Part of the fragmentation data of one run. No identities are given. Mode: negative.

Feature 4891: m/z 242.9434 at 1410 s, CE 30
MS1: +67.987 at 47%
data <- data.frame(moz = c(78.9578, 115.9189, 118.9645, 130.9823, 146.9598, 152.9033, 152.9790, 158.9766, 161.9217, 174.9550, 175.9578, 176.0249, 189.0075, 196.8933, 196.9695),
  y = c(68, 60, 28, 42, 999, 182, 27, 51, 24, 927, 33, 22, 102, 31, 54))

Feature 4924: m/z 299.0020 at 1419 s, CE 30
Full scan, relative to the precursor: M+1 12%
data <- data.frame(moz = c(90.8830, 99.9240, 103.9185, 115.9189, 116.9267, 136.9082, 143.9501, 181.0106, 181.8965, 183.9126, 187.9407, 194.8240, 197.0056, 209.0058, 225.0008, 231.9315, 252.9961, 271.0077),
  y = c(92, 246, 105, 311, 153, 167, 157, 249, 213, 668, 518, 184, 240, 699, 741, 225, 999, 874))

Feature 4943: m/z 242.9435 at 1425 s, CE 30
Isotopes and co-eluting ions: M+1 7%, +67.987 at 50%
data <- data.frame(moz = c(78.9575, 115.9194, 118.9645, 130.9824, 146.9598, 147.9629, 152.9033, 152.9792, 158.9774, 174.9549, 189.0070, 196.8924, 196.9687),
  y = c(86, 32, 23, 66, 999, 29, 148, 53, 45, 970, 116, 48, 41))

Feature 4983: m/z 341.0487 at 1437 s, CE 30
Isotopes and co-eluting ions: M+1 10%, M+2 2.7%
data <- data.frame(moz = c(91.0386, 102.9471, 136.9086, 145.9404, 146.9371, 182.9532, 189.9298, 204.9930, 207.0630, 210.9494, 223.0583, 224.8602, 239.0532, 249.0653, 251.0535, 252.0569, 267.0483, 268.8496, 295.0429, 296.0448, 313.0534, 314.0557),
  y = c(74, 131, 117, 137, 149, 60, 96, 89, 189, 166, 402, 123, 179, 82, 607, 76, 509, 94, 864, 93, 999, 92))

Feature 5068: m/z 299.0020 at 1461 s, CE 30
data <- data.frame(moz = c(54.9237, 99.9241, 113.1306, 115.9189, 136.9085, 160.1155, 165.0160, 181.0110, 181.8964, 183.9122, 187.9405, 197.0062, 208.9681, 209.0045, 210.9495, 225.0010, 231.9301, 252.9962, 271.0065),
  y = c(77, 183, 77, 143, 203, 82, 149, 350, 168, 487, 360, 156, 79, 539, 112, 677, 139, 999, 819))

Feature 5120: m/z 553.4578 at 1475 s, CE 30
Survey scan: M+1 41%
data <- data.frame(moz = c(103.9186, 146.9367, 170.1177, 173.1082, 174.9545, 190.9279, 193.8607, 212.8763, 306.8135, 336.3265, 363.7993, 416.7755),
  y = c(712, 538, 999, 429, 827, 610, 444, 733, 786, 589, 602, 396))

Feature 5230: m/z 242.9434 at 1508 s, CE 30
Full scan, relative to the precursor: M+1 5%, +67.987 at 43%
data <- data.frame(moz = c(60.0124, 78.9576, 115.9193, 118.9646, 130.9821, 146.9598, 152.9034, 152.9790, 158.9777, 166.8313, 168.9755, 174.9551, 175.9584, 176.9772, 189.0070, 196.8932, 196.9682),
  y = c(21, 78, 29, 51, 55, 999, 160, 34, 44, 25, 26, 930, 38, 20, 139, 39, 34))

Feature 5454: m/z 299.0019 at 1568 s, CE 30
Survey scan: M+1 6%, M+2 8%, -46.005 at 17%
data <- data.frame(moz = c(99.9239, 115.9192, 136.9087, 144.9222, 166.9101, 181.0108, 181.8963, 182.9545, 183.9132, 187.9405, 193.8670, 197.0062, 201.9225, 209.0065, 225.0002, 228.8267, 231.9316, 247.2141, 252.9960, 271.0075),
  y = c(187, 259, 135, 144, 89, 363, 160, 90, 454, 317, 83, 135, 85, 404, 386, 105, 202, 87, 999, 690))

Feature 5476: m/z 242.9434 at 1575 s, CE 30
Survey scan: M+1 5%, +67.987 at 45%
data <- data.frame(moz = c(78.0281, 78.9576, 100.9312, 103.1379, 115.9193, 118.9647, 130.9824, 146.9598, 147.9637, 152.9032, 152.9801, 158.9771, 174.9550, 189.0073, 196.9696, 225.1493),
  y = c(20, 42, 23, 29, 41, 72, 64, 937, 30, 112, 25, 39, 999, 133, 33, 23))

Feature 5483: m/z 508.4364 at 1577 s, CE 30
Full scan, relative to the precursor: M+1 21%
data <- data.frame(moz = c(73.9790, 81.9118, 171.1015, 172.1042, 174.9547, 336.3250, 356.2262, 386.7790, 393.7832, 423.1880, 429.9156, 490.4232),
  y = c(31, 27, 999, 59, 115, 37, 31, 30, 47, 38, 32, 55))

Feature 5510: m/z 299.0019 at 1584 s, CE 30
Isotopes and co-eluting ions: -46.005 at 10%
data <- data.frame(moz = c(99.9244, 103.9182, 115.9190, 136.9078, 143.9509, 144.9212, 165.0156, 166.9096, 177.8001, 181.0113, 181.8968, 183.9124, 187.9402, 194.8230, 208.8388, 209.0060, 213.8740, 225.0002, 231.9307, 252.9579, 252.9959, 271.0062),
  y = c(103, 95, 131, 247, 101, 110, 193, 101, 99, 266, 346, 787, 436, 135, 115, 505, 92, 569, 99, 134, 999, 791))

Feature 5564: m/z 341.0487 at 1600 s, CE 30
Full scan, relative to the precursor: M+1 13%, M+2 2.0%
data <- data.frame(moz = c(101.9503, 102.9475, 136.9079, 144.9576, 145.9403, 146.9369, 180.8974, 204.9928, 207.0628, 210.9489, 223.0580, 224.8602, 225.0004, 239.0527, 251.0534, 267.0480, 268.8509, 295.0432, 296.0454, 313.0536, 314.0545, 341.0479),
  y = c(87, 99, 149, 73, 163, 168, 73, 73, 159, 119, 299, 176, 78, 165, 541, 451, 139, 765, 81, 999, 75, 72))

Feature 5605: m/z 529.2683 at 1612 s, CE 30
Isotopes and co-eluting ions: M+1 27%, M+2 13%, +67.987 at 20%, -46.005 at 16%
data <- data.frame(moz = c(66.9713, 123.1138, 154.9460, 155.9458, 172.9564, 230.0095, 465.2460, 483.2636, 484.2632),
  y = c(32, 34, 999, 54, 97, 33, 47, 328, 114))

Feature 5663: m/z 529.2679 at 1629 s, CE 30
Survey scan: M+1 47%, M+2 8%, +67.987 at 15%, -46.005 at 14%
data <- data.frame(moz = c(62.0402, 128.9727, 139.1765, 146.9364, 154.9462, 172.9569, 174.9546, 243.1651, 303.1301, 323.8625, 465.2512, 466.0912, 478.8784, 483.2637, 484.2652),
  y = c(37, 34, 39, 51, 999, 128, 70, 37, 38, 40, 77, 38, 39, 276, 130))

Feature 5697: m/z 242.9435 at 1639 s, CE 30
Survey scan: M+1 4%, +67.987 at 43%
data <- data.frame(moz = c(78.9576, 90.0278, 115.9190, 118.9651, 130.9821, 146.9598, 147.9632, 152.9034, 152.9800, 158.9771, 174.9549, 175.9582, 189.0075, 196.9697),
  y = c(54, 21, 23, 50, 71, 999, 22, 115, 30, 52, 937, 27, 113, 38))

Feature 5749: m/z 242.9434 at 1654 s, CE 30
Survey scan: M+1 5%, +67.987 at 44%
data <- data.frame(moz = c(78.9575, 86.9916, 103.9191, 118.9650, 130.9823, 146.9597, 147.9639, 152.9029, 152.9795, 158.9772, 174.9550, 175.9591, 189.0066, 196.8925, 196.9689),
  y = c(66, 23, 25, 39, 76, 969, 31, 115, 23, 57, 999, 54, 100, 44, 36))

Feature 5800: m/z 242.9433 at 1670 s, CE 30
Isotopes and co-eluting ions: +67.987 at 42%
data <- data.frame(moz = c(78.9576, 118.9649, 130.9822, 146.9597, 152.9032, 158.9774, 174.9550, 175.9577, 189.0074, 196.8943, 196.9691),
  y = c(69, 48, 56, 999, 131, 44, 886, 38, 118, 32, 22))

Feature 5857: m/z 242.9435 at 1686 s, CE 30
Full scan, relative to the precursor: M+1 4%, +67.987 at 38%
data <- data.frame(moz = c(78.9576, 118.9649, 130.9819, 146.9598, 152.9033, 158.9773, 174.9550, 189.0070, 196.8942, 196.9696, 206.9606),
  y = c(35, 60, 66, 999, 114, 60, 996, 140, 28, 38, 23))

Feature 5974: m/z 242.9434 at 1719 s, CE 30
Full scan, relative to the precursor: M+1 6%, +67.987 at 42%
data <- data.frame(moz = c(78.9574, 87.9490, 115.9185, 118.9647, 130.9823, 146.9598, 152.9030, 158.9764, 174.9551, 189.0076, 196.8943, 196.9694),
  y = c(74, 21, 36, 85, 59, 999, 95, 45, 972, 117, 33, 30))

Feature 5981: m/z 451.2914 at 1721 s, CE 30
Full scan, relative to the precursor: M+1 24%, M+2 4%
data <- data.frame(moz = c(115.8562, 130.9825, 142.9952, 146.9372, 146.9595, 158.9772, 174.9546),
  y = c(187, 319, 185, 444, 264, 507, 999))

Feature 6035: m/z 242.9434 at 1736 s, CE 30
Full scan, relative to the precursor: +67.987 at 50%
data <- data.frame(moz = c(78.9575, 115.9193, 118.9646, 130.9820, 146.9597, 152.9031, 158.9764, 174.9550, 175.9579, 189.0071, 196.8932, 196.9702),
  y = c(42, 50, 64, 75, 999, 81, 55, 964, 30, 140, 24, 26))

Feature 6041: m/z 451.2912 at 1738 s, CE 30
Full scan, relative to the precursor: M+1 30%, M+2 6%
data <- data.frame(moz = c(94.9789, 95.0639, 130.9822, 133.1072, 146.9594, 158.9772, 174.9547, 287.7435, 356.9990, 405.2839, 434.9649),
  y = c(277, 217, 326, 225, 354, 611, 999, 241, 240, 999, 263))

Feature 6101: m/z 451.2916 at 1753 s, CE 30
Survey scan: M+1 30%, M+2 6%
data <- data.frame(moz = c(92.1183, 130.9823, 146.9595, 157.1867, 158.9770, 174.9547, 375.7162, 405.2842, 448.4734),
  y = c(254, 228, 343, 282, 574, 999, 306, 442, 315))

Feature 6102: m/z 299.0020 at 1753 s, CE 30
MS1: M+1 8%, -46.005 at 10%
data <- data.frame(moz = c(99.9242, 102.8913, 103.9188, 115.9191, 136.9082, 143.9511, 144.9223, 147.8988, 157.0478, 165.0160, 180.1637, 181.0110, 181.8964, 182.9045, 183.9120, 187.9403, 209.0060, 225.0006, 231.9305, 252.9957, 253.9996, 271.0075),
  y = c(205, 74, 117, 173, 134, 97, 116, 87, 71, 94, 107, 232, 181, 80, 429, 330, 283, 490, 150, 999, 116, 746))

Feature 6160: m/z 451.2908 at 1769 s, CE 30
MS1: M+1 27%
data <- data.frame(moz = c(58.9438, 92.9893, 97.9164, 124.8477, 130.9823, 146.9375, 146.9595, 158.9781, 174.9548, 187.8087, 188.0296, 231.9313, 337.2519, 447.1909),
  y = c(198, 254, 268, 223, 258, 459, 342, 401, 999, 245, 305, 330, 308, 262))

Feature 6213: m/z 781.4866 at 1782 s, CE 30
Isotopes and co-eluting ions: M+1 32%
data <- data.frame(moz = c(60.9641, 61.0717, 78.9575, 146.9368, 152.9953, 172.8289, 190.9274, 227.2007, 241.0118, 254.2633, 255.2328, 781.4855),
  y = c(129, 135, 238, 435, 154, 164, 210, 623, 378, 165, 691, 999))

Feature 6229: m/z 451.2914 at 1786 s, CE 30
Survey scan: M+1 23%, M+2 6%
data <- data.frame(moz = c(67.0899, 130.9822, 158.9775, 174.9551, 269.3150, 287.9894, 304.9124),
  y = c(343, 355, 755, 999, 329, 445, 422))

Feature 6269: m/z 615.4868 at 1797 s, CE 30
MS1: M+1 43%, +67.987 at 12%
data <- data.frame(moz = c(70.0316, 104.0924, 115.1313, 124.0155, 174.9549, 324.2956, 482.3356, 615.4860),
  y = c(37, 40, 50, 999, 110, 55, 47, 555))

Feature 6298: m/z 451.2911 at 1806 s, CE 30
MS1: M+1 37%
data <- data.frame(moz = c(71.0146, 73.9015, 103.9187, 130.9820, 132.9837, 146.9602, 158.9773, 174.9547, 304.9133),
  y = c(296, 247, 627, 517, 327, 365, 924, 999, 570))

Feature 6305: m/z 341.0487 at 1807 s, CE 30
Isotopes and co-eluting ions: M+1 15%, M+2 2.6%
data <- data.frame(moz = c(102.9474, 103.9186, 136.9085, 145.9405, 146.9371, 180.8981, 190.9277, 207.0625, 210.9493, 223.0581, 224.8612, 225.0006, 239.0535, 251.0533, 267.0479, 268.8510, 295.0429, 296.0438, 312.8406, 313.0172, 313.0537, 314.0559),
  y = c(188, 74, 269, 160, 328, 100, 70, 169, 100, 334, 318, 93, 175, 625, 434, 267, 913, 80, 90, 83, 999, 107))

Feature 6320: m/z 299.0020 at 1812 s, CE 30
data <- data.frame(moz = c(92.8805, 99.9242, 115.9192, 144.9218, 165.0165, 181.8964, 183.9121, 187.9406, 197.0054, 209.0059, 210.9486, 218.9212, 225.0004, 231.9312, 252.9967, 271.0063),
  y = c(97, 197, 200, 112, 193, 388, 973, 584, 157, 549, 176, 105, 667, 131, 999, 732))

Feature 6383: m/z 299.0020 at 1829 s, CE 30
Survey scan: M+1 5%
data <- data.frame(moz = c(96.0602, 99.9242, 103.9195, 115.9193, 116.9272, 143.9501, 144.9216, 165.0154, 181.0107, 181.8958, 183.9122, 187.9408, 197.0062, 209.0063, 225.0010, 231.9311, 252.9956, 271.0071, 271.1775),
  y = c(99, 244, 106, 271, 157, 129, 107, 168, 333, 235, 709, 443, 117, 568, 411, 167, 999, 733, 114))

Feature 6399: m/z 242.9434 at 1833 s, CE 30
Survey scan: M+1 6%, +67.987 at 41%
data <- data.frame(moz = c(62.0933, 69.0361, 78.9575, 86.8912, 103.9190, 115.9194, 118.9648, 130.9819, 146.9598, 152.9032, 158.9773, 174.9550, 175.9582, 189.0073, 196.8931, 210.9487),
  y = c(23, 23, 72, 25, 26, 85, 98, 58, 999, 114, 69, 958, 36, 125, 31, 33))

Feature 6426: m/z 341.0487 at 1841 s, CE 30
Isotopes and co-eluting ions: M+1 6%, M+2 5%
data <- data.frame(moz = c(101.9504, 102.9474, 103.9185, 136.9084, 144.9416, 144.9577, 145.9399, 146.9376, 189.9306, 207.0635, 210.9491, 223.0581, 224.8603, 225.0009, 239.0529, 251.0534, 267.0485, 268.8506, 295.0428, 296.0441, 313.0536, 314.0556),
  y = c(98, 120, 83, 309, 87, 109, 232, 256, 92, 243, 91, 465, 333, 92, 207, 652, 679, 243, 999, 83, 968, 128))

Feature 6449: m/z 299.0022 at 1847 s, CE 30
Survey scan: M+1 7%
data <- data.frame(moz = c(54.0313, 99.9242, 103.9185, 115.9192, 136.9085, 165.0156, 166.9095, 179.9095, 181.0104, 181.8965, 183.9122, 187.9407, 194.8235, 209.0062, 225.0006, 252.9959, 271.0069, 272.0068, 274.9685, 295.8616),
  y = c(80, 220, 120, 165, 231, 99, 127, 91, 266, 292, 696, 373, 86, 384, 455, 999, 843, 106, 82, 89))

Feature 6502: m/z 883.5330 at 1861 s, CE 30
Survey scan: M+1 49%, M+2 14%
data <- data.frame(moz = c(75.9123, 78.9574, 96.9680, 109.8875, 112.9657, 152.9948, 190.0114, 214.7764, 223.0007, 233.8117, 241.0111, 259.0225, 281.2487, 282.2521, 297.0371, 303.2324, 417.2403, 529.0121, 579.2884, 624.0904, 856.3700, 883.5314),
  y = c(45, 163, 124, 55, 53, 248, 54, 54, 99, 53, 545, 70, 838, 100, 63, 446, 77, 57, 120, 61, 59, 999))

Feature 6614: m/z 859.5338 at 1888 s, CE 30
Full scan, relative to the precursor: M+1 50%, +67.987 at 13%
data <- data.frame(moz = c(78.9577, 241.0109, 279.2318, 281.2489, 419.4652, 452.5126, 653.5470, 859.5306),
  y = c(414, 576, 691, 733, 289, 321, 300, 999))

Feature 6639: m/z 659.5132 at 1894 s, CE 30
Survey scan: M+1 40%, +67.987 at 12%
data <- data.frame(moz = c(50.0467, 65.9599, 78.9576, 88.9583, 124.0156, 138.8971, 149.8465, 281.0383, 301.3181, 440.2508, 631.2523, 659.5171),
  y = c(39, 44, 59, 44, 999, 43, 43, 47, 47, 51, 49, 424))

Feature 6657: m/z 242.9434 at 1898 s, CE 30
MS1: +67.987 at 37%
data <- data.frame(moz = c(78.9580, 115.9193, 118.9647, 130.9821, 146.9598, 152.9031, 158.9769, 174.9550, 189.0070),
  y = c(35, 47, 66, 95, 930, 89, 62, 999, 145))

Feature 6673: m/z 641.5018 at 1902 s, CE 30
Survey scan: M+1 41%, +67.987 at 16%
data <- data.frame(moz = c(74.0410, 124.0155, 146.9371, 174.9543, 190.9279, 355.1772, 641.5024),
  y = c(34, 999, 55, 81, 51, 46, 466))

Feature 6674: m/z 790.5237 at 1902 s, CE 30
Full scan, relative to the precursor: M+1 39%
data <- data.frame(moz = c(78.9577, 125.0955, 140.0101, 166.9930, 171.1016, 187.0962, 281.2479, 282.2527, 505.8470, 600.1502),
  y = c(206, 440, 218, 138, 296, 351, 999, 192, 150, 167))

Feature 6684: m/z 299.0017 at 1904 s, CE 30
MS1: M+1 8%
data <- data.frame(moz = c(99.9243, 115.9192, 116.9266, 136.9081, 143.9500, 165.0154, 166.9094, 181.0103, 181.8965, 183.9121, 187.9409, 194.8241, 197.0057, 209.0059, 210.9489, 220.9065, 225.0007, 231.9308, 252.9958, 271.0075),
  y = c(168, 198, 129, 262, 108, 165, 124, 425, 407, 764, 330, 123, 161, 557, 125, 105, 537, 178, 999, 837))

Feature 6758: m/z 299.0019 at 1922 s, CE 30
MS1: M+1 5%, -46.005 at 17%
data <- data.frame(moz = c(99.9240, 103.9187, 115.9192, 118.8814, 136.9085, 143.9505, 163.1626, 165.0160, 181.0106, 181.8963, 183.9120, 187.9406, 194.8240, 197.0058, 209.0064, 210.9497, 225.0007, 252.9959, 271.0072, 271.9665),
  y = c(179, 131, 208, 81, 230, 89, 102, 119, 369, 449, 919, 552, 118, 92, 514, 102, 711, 999, 762, 94))

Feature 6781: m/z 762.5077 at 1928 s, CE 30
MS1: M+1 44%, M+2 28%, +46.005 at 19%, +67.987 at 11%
data <- data.frame(moz = c(71.0217, 132.1631, 279.2323, 280.2397, 303.2335, 442.2018),
  y = c(132, 168, 728, 160, 999, 166))

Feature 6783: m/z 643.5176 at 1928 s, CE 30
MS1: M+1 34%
data <- data.frame(moz = c(114.8400, 124.0154, 362.0417, 423.2231, 602.2502, 631.5714, 643.5175),
  y = c(53, 999, 66, 58, 64, 75, 528))

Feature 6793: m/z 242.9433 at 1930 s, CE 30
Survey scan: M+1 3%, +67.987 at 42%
data <- data.frame(moz = c(78.9579, 115.9191, 118.9647, 130.9821, 134.9657, 146.9599, 147.9627, 152.9033, 158.9769, 166.8073, 174.9550, 175.9583, 182.1959, 189.0068, 194.9370, 196.9692),
  y = c(33, 39, 61, 79, 25, 999, 34, 77, 74, 22, 943, 34, 24, 120, 22, 25))

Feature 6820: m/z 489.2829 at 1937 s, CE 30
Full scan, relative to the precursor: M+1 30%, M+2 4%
data <- data.frame(moz = c(50.9834, 87.9237, 102.9471, 146.9372, 174.9552, 190.9277, 191.9304, 307.8540, 357.3128, 358.3117, 371.1872, 401.3024, 445.2941, 446.2936, 489.2820),
  y = c(30, 36, 327, 977, 132, 453, 52, 56, 141, 49, 40, 116, 258, 78, 999))

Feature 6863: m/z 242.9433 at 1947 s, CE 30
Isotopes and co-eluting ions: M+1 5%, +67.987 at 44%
data <- data.frame(moz = c(78.9576, 115.9192, 118.9649, 130.9820, 146.9598, 152.9031, 158.9767, 174.9549, 175.9562, 189.0070, 196.9691),
  y = c(37, 35, 63, 88, 999, 56, 47, 922, 26, 121, 27))

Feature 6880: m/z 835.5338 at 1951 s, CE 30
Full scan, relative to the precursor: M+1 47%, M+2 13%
data <- data.frame(moz = c(78.9576, 152.9944, 223.0004, 241.0106, 255.2342, 281.2474, 328.1438, 391.2318, 472.9702, 527.1224, 655.2843, 764.7087, 769.7790, 835.5347),
  y = c(395, 371, 248, 401, 982, 999, 182, 181, 199, 243, 219, 201, 187, 693))

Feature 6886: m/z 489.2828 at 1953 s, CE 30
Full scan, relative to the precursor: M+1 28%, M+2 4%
data <- data.frame(moz = c(55.0676, 102.9473, 103.9189, 146.9371, 147.9374, 152.8150, 168.7927, 174.9554, 187.8125, 190.9274, 191.1192, 212.1167, 231.1415, 285.8938, 299.8398, 357.3113, 400.8427, 401.3021, 442.8727, 445.2926, 489.2824),
  y = c(23, 229, 37, 665, 31, 35, 29, 91, 27, 426, 28, 31, 27, 29, 28, 190, 28, 162, 42, 231, 999))

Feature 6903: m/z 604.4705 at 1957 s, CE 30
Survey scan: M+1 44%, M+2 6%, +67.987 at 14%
data <- data.frame(moz = c(78.9577, 82.0473, 90.8615, 140.0105, 174.9553, 211.2056, 268.1523, 336.3965, 345.1908, 392.2572, 393.2597, 473.7215, 568.8419, 604.4710),
  y = c(343, 57, 55, 304, 82, 673, 67, 55, 55, 192, 69, 61, 67, 999))

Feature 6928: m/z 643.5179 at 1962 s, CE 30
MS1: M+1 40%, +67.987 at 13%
data <- data.frame(moz = c(78.9573, 124.0155, 643.5172),
  y = c(44, 999, 554))

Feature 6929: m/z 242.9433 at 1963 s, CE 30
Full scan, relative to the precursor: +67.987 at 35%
data <- data.frame(moz = c(55.9156, 64.9166, 73.0029, 78.9579, 115.9194, 118.9646, 130.9823, 146.9597, 152.9031, 158.9772, 174.9549, 189.0074),
  y = c(21, 25, 27, 51, 65, 92, 108, 999, 83, 49, 917, 159))

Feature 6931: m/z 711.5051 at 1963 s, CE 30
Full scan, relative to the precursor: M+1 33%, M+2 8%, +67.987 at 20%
data <- data.frame(moz = c(82.0606, 124.0152, 144.9233, 175.2018, 213.8929, 291.2690, 377.9304, 643.5211, 644.5239),
  y = c(135, 999, 131, 132, 151, 131, 126, 698, 170))

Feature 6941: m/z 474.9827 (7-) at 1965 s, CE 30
data <- data.frame(moz = c(230.9858, 307.8538, 318.9975, 323.8996, 363.8007, 410.9830, 430.9903, 464.0251, 506.8013, 702.1808, 2228.6882),
  y = c(390, 192, 167, 179, 225, 318, 999, 195, 222, 255, 272))

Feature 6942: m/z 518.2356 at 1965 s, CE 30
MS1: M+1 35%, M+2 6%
data <- data.frame(moz = c(103.9187, 126.1074, 162.9508, 174.9549, 180.9599, 385.2582, 386.2594, 415.2328, 416.2383, 429.1980, 429.2499, 430.2505, 447.2254, 460.2297, 473.2381, 474.2415, 481.4150, 518.2340),
  y = c(74, 54, 133, 178, 62, 603, 72, 999, 274, 74, 773, 141, 80, 119, 594, 136, 56, 456))

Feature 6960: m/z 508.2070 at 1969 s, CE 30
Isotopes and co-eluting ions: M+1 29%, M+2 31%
data <- data.frame(moz = c(73.9978, 76.0360, 141.9106, 144.9534, 174.9556, 209.2627, 212.1994, 332.6579, 419.2199, 420.2217, 450.1999, 451.2054, 463.2093, 464.2144, 492.3116, 508.2070),
  y = c(27, 24, 43, 27, 61, 28, 29, 34, 999, 172, 307, 46, 295, 78, 35, 193))

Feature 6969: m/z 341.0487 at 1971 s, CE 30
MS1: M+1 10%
data <- data.frame(moz = c(102.9469, 103.9187, 136.9080, 144.9412, 144.9580, 145.9400, 146.9370, 183.9128, 189.9303, 207.0634, 210.9498, 223.0580, 224.8604, 239.0533, 251.0528, 267.0483, 268.8511, 295.0428, 296.0444, 313.0533, 314.0544, 341.0513),
  y = c(152, 107, 198, 109, 91, 241, 255, 134, 102, 154, 127, 308, 346, 215, 527, 454, 211, 821, 89, 999, 97, 121))

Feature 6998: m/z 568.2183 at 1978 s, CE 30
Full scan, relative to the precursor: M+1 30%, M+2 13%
data <- data.frame(moz = c(146.9370, 174.9556, 181.8969, 190.9275, 335.7944, 475.3128, 492.2026, 493.2036, 495.2207, 510.2100, 533.7404, 540.2196, 541.2238),
  y = c(520, 159, 219, 299, 140, 154, 999, 278, 179, 322, 152, 691, 336))

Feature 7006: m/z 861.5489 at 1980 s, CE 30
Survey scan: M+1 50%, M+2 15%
data <- data.frame(moz = c(78.9571, 97.9363, 117.0165, 129.0491, 152.9948, 241.0114, 281.2477, 861.5460),
  y = c(121, 86, 86, 81, 145, 356, 999, 722))

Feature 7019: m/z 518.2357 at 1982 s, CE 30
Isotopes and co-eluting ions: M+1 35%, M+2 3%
data <- data.frame(moz = c(87.9239, 103.9189, 162.9509, 174.9553, 179.9541, 180.9613, 385.2589, 386.2623, 411.2046, 413.2154, 415.2331, 416.2382, 417.2455, 429.2494, 430.2492, 434.2485, 447.2220, 460.2282, 461.2350, 473.2384, 474.2410, 518.2346),
  y = c(44, 102, 91, 86, 36, 68, 722, 148, 35, 42, 999, 374, 107, 739, 130, 46, 62, 107, 34, 537, 132, 404))

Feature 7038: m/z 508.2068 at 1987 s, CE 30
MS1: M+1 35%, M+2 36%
data <- data.frame(moz = c(65.0965, 103.9453, 131.0371, 174.9555, 343.8052, 350.1925, 419.2198, 420.2206, 450.2036, 463.2068, 483.5022, 508.2060),
  y = c(36, 34, 42, 76, 47, 45, 999, 174, 290, 210, 43, 170))

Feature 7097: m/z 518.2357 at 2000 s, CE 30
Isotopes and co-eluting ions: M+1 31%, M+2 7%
data <- data.frame(moz = c(50.9154, 103.9188, 162.9510, 174.9543, 205.8600, 347.3341, 385.2584, 386.2613, 415.2330, 416.2387, 417.2393, 429.2493, 430.2525, 447.2243, 460.2285, 461.2227, 473.2385, 474.2402, 498.0166, 518.2354),
  y = c(43, 71, 96, 184, 63, 54, 742, 99, 999, 346, 77, 829, 104, 93, 67, 57, 632, 113, 57, 640))

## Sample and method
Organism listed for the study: Reticulitermes speratus
MS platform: Q Exactive
Sample: tissue: Soldier midgut content; isolate: SMC_MT552; organism: Reticulitermes speratus
